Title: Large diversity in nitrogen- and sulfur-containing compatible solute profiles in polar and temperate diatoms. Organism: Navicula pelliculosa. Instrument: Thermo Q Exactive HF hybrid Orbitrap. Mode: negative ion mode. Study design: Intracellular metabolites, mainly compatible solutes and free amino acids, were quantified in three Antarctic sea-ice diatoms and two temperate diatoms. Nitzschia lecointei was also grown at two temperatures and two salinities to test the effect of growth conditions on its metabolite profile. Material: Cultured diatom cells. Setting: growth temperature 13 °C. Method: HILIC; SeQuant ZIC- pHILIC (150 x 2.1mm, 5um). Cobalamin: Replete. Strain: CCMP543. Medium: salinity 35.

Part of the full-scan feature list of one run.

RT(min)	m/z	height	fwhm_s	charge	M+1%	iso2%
7.23	133.051	2.9e5	5	-	-	-
7.23	159.067	2.7e5	4	-	-	-
7.23	157.051	2.6e5	8	-	-	-
7.23	81.045	2.3e5	10	-	-	-
7.23	162.066	2.2e5	10	-	-	-
7.23	163.062	2.2e5	17	-	-	-
7.23	107.024	2.1e5	9	-	-	-
7.23	74.993	1.9e5	34	-	-	-
7.23	147.067	1.7e5	21	-	-	-
7.23	122.035	1.7e5	16	-	-	-
7.23	198.078	1.5e5	7	-	-	-
7.23	93.008	1.2e5	7	-	-	-
7.23	116.024	1.1e5	7	-	-	-
7.23	325.185	1.1e5	13	-	-	-
7.27	61.005	2.7e5	29	-	-	-
7.28	305.680	4.8e5	74	-	-	-
7.28	156.997	1.9e5	17	-	-	-
7.28	173.083	1.6e5	7	-	-	-
7.31	114.935	3.8e5	19	-	-	-
7.31	256.910	1.6e5	20	-	-	-
7.33	80.964	5.8e5	42	-	-	-
7.33	111.055	2.1e5	13	-	-	-
7.33	99.019	1.4e5	15	-	-	-
7.34	130.086	5.3e5	24	-	-	-
7.34	82.029	3.6e5	5	-	-	-
7.34	68.013	2.9e5	20	-	-	-
7.34	150.066	2.3e5	12	-	-	-
7.34	95.024	1.9e5	10	-	-	-
7.34	96.008	1.3e5	17	-	-	-
7.34	108.056	1.1e5	5	-	-	-
7.36	60.967	6.2e5	7	-	-	-
7.36	115.075	1.5e5	17	-	-	-
7.37	61.017	3.8e5	9	-	-	-
7.37	101.023	7.8e4	9	-	-	-
7.39	252.884	3.3e5	15	-	-	-
7.39	100.984	1.2e5	10	-	-	-
7.41	87.044	1.6e5	41	-	-	-
7.42	60.957	2.8e5	12	-	-	-
7.42	71.013	1.3e5	7	-	-	-
7.44	259.732	2.3e5	10	-	-	-
7.45	114.019	1.2e5	10	-	-	-
7.45	101.060	1.0e5	16	-	-	-
7.45	283.637	9.9e4	18	-	-	-
7.47	157.051	1.4e5	14	-	-	-
7.47	159.067	1.4e5	14	-	-	-
7.47	146.024	1.2e5	12	-	-	-
7.48	254.882	2.6e5	28	-	-	-
7.48	257.734	2.5e5	10	-	-	-
7.48	214.080	2.5e5	29	-	-	-
7.50	184.822	5.6e5	50	-	-	-
7.50	185.994	9.7e4	10	-	-	-
7.52	60.869	3.8e5	8	-	-	-
7.52	213.784	2.1e5	15	-	-	-
7.52	178.815	1.9e5	18	-	-	-
7.52	84.008	1.4e5	45	-	-	-
7.53	207.961	1.8e5	30	-	-	-
7.53	227.438	1.8e5	18	-	-	-
7.53	216.898	1.7e5	21	-	-	-
7.53	356.876	1.6e5	34	-	-	-
7.55	60.973	1.4e5	12	-	-	-
7.55	129.031	1.0e5	12	-	-	-
7.56	114.935	2.8e5	42	-	-	-
7.56	215.781	1.6e5	12	-	-	-
7.56	211.786	1.4e5	17	-	-	-
7.56	176.817	1.1e5	18	-	-	-
7.56	114.019	1.1e5	6	-	-	-
7.58	60.869	5.7e5	7	-	-	-
7.58	180.826	5.6e5	57	-	-	-
7.58	61.115	5.5e5	9	-	-	-
7.58	358.874	1.4e5	25	-	-	-
7.58	311.169	1.2e5	15	-	-	-
7.58	188.092	9.1e4	8	-	-	-
7.58	148.952	8.6e4	14	-	-	-
7.59	60.982	4.4e5	16	-	-	-
7.59	60.978	1.8e5	10	-	-	-
7.59	348.870	9.8e4	7	-	-	-
7.61	218.896	2.9e5	23	-	-	-
7.61	221.896	2.1e5	20	-	-	-
7.61	220.894	2.1e5	29	-	-	-
7.63	131.035	2.1e5	20	-	-	-
7.63	206.163	7.4e4	6	-	-	-
7.64	61.027	2.6e5	16	-	-	-
7.66	137.891	1.2e5	36	-	-	-
7.66	90.970	7.7e4	9	-	-	-
7.67	164.011	2.3e5	12	-	-	-
7.67	209.959	2.1e5	30	-	-	-
7.67	223.894	9.4e4	10	-	-	-
7.67	201.858	7.5e4	7	-	-	-
7.69	135.894	4.0e5	45	-	-	-
7.69	164.035	2.4e5	25	-	-	-
7.69	205.901	9.4e4	16	-	-	-
7.71	165.019	2.4e5	28	-	-	-
7.71	132.899	1.9e5	30	-	-	-
7.71	71.013	1.7e5	17	-	-	-
7.71	176.836	1.4e5	19	-	-	-
7.72	61.017	4.4e5	11	-	-	-
7.74	61.018	2.9e5	11	-	-	-
7.74	168.836	1.2e5	9	-	-	-
7.74	114.894	9.8e4	12	-	-	-
7.75	182.930	4.7e5	18	1	17	36
7.75	209.949	1.5e5	10	-	-	-
7.75	187.097	1.3e5	18	-	-	-
7.75	223.955	9.1e4	6	-	-	-
7.75	166.008	8.1e4	8	-	-	-
7.77	169.833	4.6e5	39	-	-	-
7.77	140.872	1.7e5	29	-	-	-
7.80	136.877	4.4e5	24	-	-	-
7.80	60.947	3.1e5	38	-	-	-
7.80	174.839	2.9e5	14	-	-	-
7.80	61.036	2.4e5	22	-	-	-
7.80	60.957	2.2e5	7	-	-	-
7.80	61.004	1.8e5	22	-	-	-
7.80	213.074	1.6e5	8	-	-	-
7.81	286.912	1.8e5	60	-	-	-
7.83	92.024	6.6e5	4	-	-	-
7.83	82.040	6.1e5	6	-	-	-
7.83	120.056	5.8e5	7	-	-	-
7.83	133.051	4.5e5	7	-	-	-
7.83	148.051	4.1e5	5	-	-	-
7.83	159.067	4.1e5	8	-	-	-
7.83	171.067	3.9e5	6	-	-	-
7.83	136.051	3.7e5	8	-	-	-
7.83	110.035	3.7e5	7	-	-	-
7.83	68.013	3.7e5	7	-	-	-
7.83	105.045	3.2e5	10	-	-	-
7.83	122.035	3.1e5	6	-	-	-
7.83	150.066	3.0e5	7	-	-	-
7.83	65.997	2.9e5	8	-	-	-
7.83	123.055	2.7e5	7	-	-	-
7.83	147.067	2.6e5	7	-	-	-
7.83	107.024	2.5e5	7	-	-	-
7.83	95.024	2.3e5	8	-	-	-
7.83	125.035	2.0e5	8	-	-	-
7.83	60.979	2.0e5	15	-	-	-
7.83	138.066	1.9e5	4	-	-	-
7.83	170.833	1.8e5	32	-	-	-
7.83	99.019	1.7e5	24	-	-	-
7.83	114.019	1.5e5	32	-	-	-
7.83	194.905	9.4e4	14	-	-	-
7.83	146.035	9.0e4	7	-	-	-
7.83	116.892	6.4e4	6	-	-	-
7.85	171.831	2.8e5	32	-	-	-
7.85	330.919	2.6e5	26	-	-	-
7.85	325.184	1.1e5	12	-	-	-
7.85	314.906	9.8e4	7	-	-	-
7.85	117.018	9.5e4	10	-	-	-
7.86	138.874	5.1e5	24	-	-	-
7.86	167.836	4.2e5	34	-	-	-
7.86	188.092	1.9e5	32	-	-	-
7.88	61.115	3.1e5	4	-	-	-
7.88	256.094	3.1e5	26	-	-	-
7.88	172.841	1.8e5	18	-	-	-
7.88	311.169	1.0e5	37	-	-	-
7.88	214.945	8.3e4	18	-	-	-
7.89	61.017	5.1e5	9	-	-	-
7.89	159.905	2.2e5	26	-	-	-
7.89	61.009	1.1e5	7	-	-	-
7.91	208.934	6.5e5	34	-	-	-
7.91	212.948	1.5e5	23	-	-	-
7.91	215.129	1.3e5	9	-	-	-
7.92	214.080	1.5e5	8	-	-	-
7.94	210.931	2.8e5	34	-	-	-
7.94	146.045	1.0e5	28	-	-	-
7.95	60.869	4.2e5	17	-	-	-
7.95	61.115	3.9e5	12	-	-	-
7.95	172.957	9.1e4	12	-	-	-
7.95	73.028	8.9e4	14	-	-	-
7.95	329.922	5.9e4	11	-	-	-
7.98	132.867	6.6e5	37	-	-	-
7.98	194.905	8.2e4	6	-	-	-
8.00	312.909	1.7e5	25	-	-	-
8.00	152.883	8.1e4	13	-	-	-
8.00	172.007	6.0e4	7	-	-	-
8.02	325.185	8.4e4	15	-	-	-
8.03	60.974	9.3e4	7	-	-	-
8.05	120.056	6.7e5	4	-	-	-
8.05	121.051	6.3e5	4	-	-	-
8.05	131.035	6.3e5	6	-	-	-
8.05	171.067	6.0e5	4	-	-	-
8.05	133.051	5.5e5	4	-	-	-
8.05	118.040	5.3e5	5	-	-	-
8.05	157.051	5.1e5	6	-	-	-
8.05	134.035	4.8e5	7	-	-	-
8.05	148.051	4.5e5	5	-	-	-
8.05	105.045	4.3e5	5	-	-	-
8.05	159.067	3.9e5	6	-	-	-
8.05	61.017	3.6e5	5	-	-	-
8.05	186.078	3.5e5	6	-	-	-
8.05	150.066	2.7e5	9	-	-	-
8.05	144.056	2.7e5	12	-	-	-
8.05	175.062	2.4e5	14	-	-	-
8.05	189.078	2.2e5	8	-	-	-
8.05	173.082	2.0e5	9	-	-	-
8.05	133.040	2.0e5	7	-	-	-
8.05	162.067	1.9e5	7	-	-	-
8.05	161.045	1.4e5	34	-	-	-
8.05	288.909	1.0e5	39	-	-	-
8.05	242.104	5.5e4	6	-	-	-
8.06	258.921	1.6e5	31	-	-	-
8.06	214.081	1.5e5	19	-	-	-
